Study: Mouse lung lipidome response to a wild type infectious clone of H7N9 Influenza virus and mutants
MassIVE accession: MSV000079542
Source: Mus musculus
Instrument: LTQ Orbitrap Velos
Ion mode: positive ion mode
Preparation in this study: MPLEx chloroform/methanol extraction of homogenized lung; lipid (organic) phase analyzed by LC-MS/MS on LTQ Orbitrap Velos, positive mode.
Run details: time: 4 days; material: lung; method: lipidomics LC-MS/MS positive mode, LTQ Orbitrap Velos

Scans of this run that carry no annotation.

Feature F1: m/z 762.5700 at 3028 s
621.4817 26
599.5006 5
313.2736 3
187.0803 6
186.0766 34
185.0757 32
184.0722 100
164.0073 12
124.9989 4
120.9654 7

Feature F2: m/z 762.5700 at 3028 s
744.6206 4
719.5073 100
639.6063 5
621.5491 87
577.6176 27
187.0921 4
186.0477 28
185.0501 25
184.0430 73
163.9745 2

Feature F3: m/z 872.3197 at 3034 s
855.7023 10
854.7787 100
853.7700 23
836.7159 22
835.7452 8
818.7046 8
813.6045 64
812.6604 95
811.5841 61
797.5812 5
782.8198 7
774.5466 13
744.3435 7
730.5291 5
726.6500 6
716.5972 12
688.5338 10
687.7430 47
675.5369 6
674.6392 5
655.5479 6
633.5997 7
632.5295 7
616.5505 14
615.3499 25
612.6101 7
603.4725 6
543.6930 6
530.6821 6
504.3750 6
503.2632 11
502.4628 19
496.5338 6
478.5413 11
264.2769 7
184.0525 27

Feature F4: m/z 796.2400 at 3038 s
737.4500 14
613.4764 25
575.5031 2
198.0879 4
185.0764 7
184.0721 100
162.9546 29

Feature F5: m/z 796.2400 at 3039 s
778.6952 2
777.5826 2
761.2703 9
747.1333 20
738.4749 5
737.5378 100
736.5686 5
655.7208 6
654.6447 11
626.6184 3
613.5175 5
509.2015 4
508.1737 3
507.1989 8
506.2079 3
505.1290 2
434.1198 2
433.1183 3
432.0914 2
431.1562 3
283.1382 3
184.0427 7

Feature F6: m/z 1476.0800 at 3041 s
1417.4008 18
1322.9867 15
1292.9183 17
1236.0558 4
943.7186 4
942.8020 81
941.8271 100
940.9121 10
900.7854 4
882.6310 12
802.8143 6
782.8003 9
781.6779 4
778.0399 10
773.8203 24
772.7895 39
760.5457 8
759.7627 35
758.6453 50
756.7499 16
746.6903 4
732.9202 20
731.6825 23
720.7690 7
719.9102 3
718.7284 75
718.0469 45
692.6392 9
478.2834 3

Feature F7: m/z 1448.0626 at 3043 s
1430.2255 6
1418.2313 7
1389.1837 5
1237.9371 6
1148.8971 4
1069.3730 7
957.8116 3
942.7838 2
941.9846 9
915.7722 3
844.0272 8
829.6361 5
822.6041 3
807.8597 9
783.4415 5
772.6613 3
758.6729 100
731.8837 5
722.6202 5
715.6042 7
704.7677 11
691.9279 3
690.7064 19
684.3601 3
664.6910 4

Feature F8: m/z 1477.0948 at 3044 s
1419.1902 5
941.7961 5
903.6721 6
772.7189 12
759.5608 3
758.6458 100
734.6606 12
721.5046 2
720.6405 87

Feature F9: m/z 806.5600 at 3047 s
788.6931 5
747.5795 33
746.5547 30
745.6152 2
623.5447 6
622.5201 4
621.6470 3
184.0013 100

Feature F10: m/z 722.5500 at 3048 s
722.5546 3
598.4858 8
576.5028 4
186.0767 12
185.0760 25
184.0723 100
146.9811 9

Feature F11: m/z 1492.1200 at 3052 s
1433.2975 11
943.7188 3
942.7108 6
941.7496 3
917.7562 4
916.6908 5
915.7543 3
844.7889 2
774.6573 9
773.6505 14
772.6302 10
760.6365 59
759.6532 100
758.6588 71
748.6351 9
747.6461 14
746.6570 7
734.6205 63
733.6267 93
732.6052 51

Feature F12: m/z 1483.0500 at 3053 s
1440.9678 4
1298.7233 6
1263.5432 4
1236.0664 5
1031.8234 4
820.8962 3
756.4410 4
611.7685 4
536.7663 4
515.5397 4
471.1488 3
453.9774 4
351.3828 4
311.7678 4
186.0779 12
185.0766 13
184.0723 100
179.8842 4
174.8792 3
173.0983 3
152.1371 4
